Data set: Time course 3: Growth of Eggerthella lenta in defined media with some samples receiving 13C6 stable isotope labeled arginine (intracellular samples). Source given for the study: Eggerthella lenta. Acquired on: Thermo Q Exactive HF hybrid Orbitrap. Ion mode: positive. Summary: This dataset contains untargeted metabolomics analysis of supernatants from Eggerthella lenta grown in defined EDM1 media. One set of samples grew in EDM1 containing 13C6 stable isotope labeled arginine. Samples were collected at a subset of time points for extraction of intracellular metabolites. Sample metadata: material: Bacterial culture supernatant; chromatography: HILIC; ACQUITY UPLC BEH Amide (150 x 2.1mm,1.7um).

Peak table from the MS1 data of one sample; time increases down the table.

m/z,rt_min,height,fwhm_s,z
90.055,1.15,3.8e5,6,-
224.012,1.15,3.2e5,44,-
131.930,1.15,3.1e5,9,-
434.822,1.15,2.8e5,11,-
192.138,1.15,2.6e5,94,-
181.993,1.15,1.9e5,23,-
540.724,1.15,1.2e5,5,-
173.985,1.15,1.2e5,7,-
62.929,1.15,6.0e4,5,-
172.957,1.15,5.2e5,10,-
651.680,1.15,1.2e5,4,-
153.147,1.15,1.2e5,17,-
146.973,1.15,1.1e5,8,-
133.927,1.15,9.9e4,8,-
144.977,1.16,2.3e5,5,-
216.160,1.16,1.6e5,3,-
235.914,1.16,1.4e5,4,-
474.847,1.16,1.0e5,4,-
579.750,1.16,8.9e4,5,-
378.813,1.17,2.2e5,6,-
144.976,1.18,2.7e5,12,-
198.177,1.18,2.7e5,4,-
233.915,1.18,1.6e5,8,-
360.821,1.18,9.9e4,5,-
169.977,1.19,1.2e5,19,-
329.919,1.20,6.6e5,11,-
299.913,1.20,5.4e5,6,-
464.723,1.20,4.2e5,5,-
327.918,1.20,3.6e5,13,-
437.797,1.20,1.6e5,2,-
404.816,1.20,1.2e5,4,-
276.897,1.20,1.2e5,4,-
115.979,1.20,1.1e5,12,-
108.081,1.20,1.1e5,3,-
99.013,1.20,1.0e5,5,-
302.916,1.20,9.1e4,3,-
144.994,1.20,8.9e4,6,-
259.895,1.20,8.6e4,5,-
283.898,1.20,7.8e4,4,-
94.065,1.20,7.8e4,6,-
368.794,1.20,7.1e4,4,-
114.935,1.20,6.9e4,3,-
98.966,1.20,6.3e4,2,-
200.996,1.21,5.6e5,16,-
160.965,1.21,3.3e5,8,-
462.728,1.21,1.2e5,5,-
140.967,1.22,1.2e5,9,-
201.976,1.22,9.4e4,7,-
151.131,1.22,9.0e4,16,-
214.129,1.22,8.5e4,4,-
228.105,1.22,7.4e4,23,-
277.028,1.23,6.6e5,2,-
89.507,1.23,6.5e5,5,-
375.941,1.23,6.1e5,2,-
482.840,1.23,5.1e5,2,-
91.054,1.23,4.3e5,2,-
188.016,1.23,3.8e5,2,-
336.909,1.23,3.5e5,2,-
376.939,1.23,3.1e5,2,-
190.016,1.23,3.0e5,2,-
230.011,1.23,2.8e5,2,-
163.991,1.23,2.7e5,5,-
416.968,1.23,2.6e5,2,-
196.179,1.23,2.2e5,8,-
97.514,1.23,2.2e5,4,-
202.123,1.23,2.0e5,189,-
133.105,1.23,1.9e5,43,-
87.004,1.23,1.9e5,5,-
523.867,1.23,1.8e5,2,-
110.522,1.23,1.8e5,4,-
99.969,1.23,1.2e5,7,-
148.112,1.23,1.0e5,16,-
190.979,1.23,1.0e5,19,-
127.968,1.23,9.9e4,41,-
337.121,1.23,9.3e4,20,-
290.259,1.23,8.9e4,15,-
188.979,1.24,3.4e5,58,-
395.947,1.24,3.3e5,2,-
125.972,1.24,2.5e5,24,-
130.967,1.24,2.2e5,13,-
77.999,1.24,2.1e5,5,-
174.953,1.24,1.8e5,10,-
131.974,1.24,1.6e5,22,-
226.012,1.24,1.5e5,60,-
109.023,1.24,1.2e5,4,-
243.207,1.24,9.4e4,4,-
400.822,1.24,9.3e4,26,-
233.122,1.24,9.0e4,25,-
111.020,1.24,3.5e5,5,-
201.992,1.24,2.8e5,10,-
100.510,1.24,1.8e5,7,-
336.803,1.24,1.4e5,7,-
122.964,1.24,1.3e5,3,-
143.981,1.24,1.2e5,54,-
223.217,1.24,1.2e5,12,-
328.893,1.24,1.1e5,42,-
197.980,1.24,8.9e4,10,-
419.316,1.24,6.9e4,5,-
99.092,1.24,6.4e4,23,-
169.142,1.24,5.0e4,12,-
